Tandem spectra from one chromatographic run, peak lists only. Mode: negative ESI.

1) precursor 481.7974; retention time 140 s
++++ [>60%]: m/z 152.9960 253.2160 254.2210
+++ [25-60%]: m/z 61.9891 122.9767 224.0193 245.0315 255.2303
++ [5-25%]: m/z 79.9602 94.9821 99.0038 124.9717 129.0130 137.9844 140.9851 156.0547 163.0410 165.0641 177.0159 190.0900 256.2303 409.2438

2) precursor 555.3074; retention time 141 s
++++ [>60%]: m/z 59.0128 122.9814 181.0000 225.0047 255.2303 352.2266 355.1867 519.2667 525.3045
+++ [25-60%]: m/z 103.0062 111.0238 123.9730 137.9943 166.9980 171.0062 175.9816 203.0908 205.0280 215.0208 253.2204 265.1517 286.2606

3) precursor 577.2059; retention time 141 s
++++ [>60%]: m/z 122.9736 124.9717
++ [5-25%]: m/z 59.0150 79.9551 96.9590 123.9777 206.0131 227.0351 503.1200 555.2750

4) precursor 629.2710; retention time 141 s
++++ [>60%]: m/z 122.9751 483.2690
++ [5-25%]: m/z 255.2303 577.1805

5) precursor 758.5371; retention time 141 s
++++ [>60%]: m/z 311.1801
+++ [25-60%]: m/z 483.2721
++ [5-25%]: m/z 122.9798 199.1309 267.2014 273.0541 293.1829 464.3110 484.2798 509.2728 555.4307 629.2477 654.2413 655.2410 682.2153 684.4268 697.4255 698.4427 756.1396

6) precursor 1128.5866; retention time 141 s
++++ [>60%]: m/z 644.2440 758.4910
++ [5-25%]: m/z 483.2690 642.2409 1128.5979

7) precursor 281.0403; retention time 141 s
++++ [>60%]: m/z 41.9990
+++ [25-60%]: m/z 80.9648
++ [5-25%]: m/z 83.0480 124.0074 135.0323
+ [<5%]: m/z 79.9551

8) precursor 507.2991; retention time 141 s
++++ [>60%]: m/z 279.2331
++ [5-25%]: m/z 122.9736 152.9942
+ [<5%]: m/z 227.0393

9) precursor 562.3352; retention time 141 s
++++ [>60%]: m/z 122.9767 526.3357
+++ [25-60%]: m/z 124.0090 279.2284
++ [5-25%]: m/z 61.9891 80.9648 114.0290 137.9910 140.9834 152.9890 168.0257 192.0033 208.0331 210.0425 224.0214 241.0988 272.0773 304.0767 346.0480 507.2641 518.3032 526.2067

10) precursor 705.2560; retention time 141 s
++++ [>60%]: m/z 122.9736
++ [5-25%]: m/z 79.9589 137.9860 140.9884 182.9336 220.0387 221.0300 332.1317 333.1313 351.2251 353.2321 371.1660 372.1765 483.2690 502.4016 581.2085 625.1300 645.2217 645.5323 661.2730 669.1381

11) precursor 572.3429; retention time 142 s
++++ [>60%]: m/z 119.9734
++ [5-25%]: m/z 61.9923 78.9168 79.9576 80.9142 84.0499 94.9697 116.9314 122.9750 124.0042 137.9843 140.9833 195.9469 197.0264 271.0720 316.0352 317.2079 336.1156 340.1831 457.2309 527.2384 554.2684

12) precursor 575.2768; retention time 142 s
++++ [>60%]: m/z 122.9766

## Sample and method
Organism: Haliotis discus hannai
Instrument: ABI Sciex 5600 TripleTOF
Study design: Juvenile Pacific abalone were acclimated at 10 °C or 30 °C for 62 days, then exposed to acute 31 °C heat stress. Hepatopancreas metabolomes were compared before and after heat exposure to study metabolic adaptation to heat.
Sample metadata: acclimation: 30 °C for 62 days; treatment: 31 °C acute heat for 3 hours; material: hepatopancreas; method: negative ion mode, HILIC; chromatography: HILIC; Acquity UPLC BEH Amide (100 x 2.1mm, 1.7µm)
Study: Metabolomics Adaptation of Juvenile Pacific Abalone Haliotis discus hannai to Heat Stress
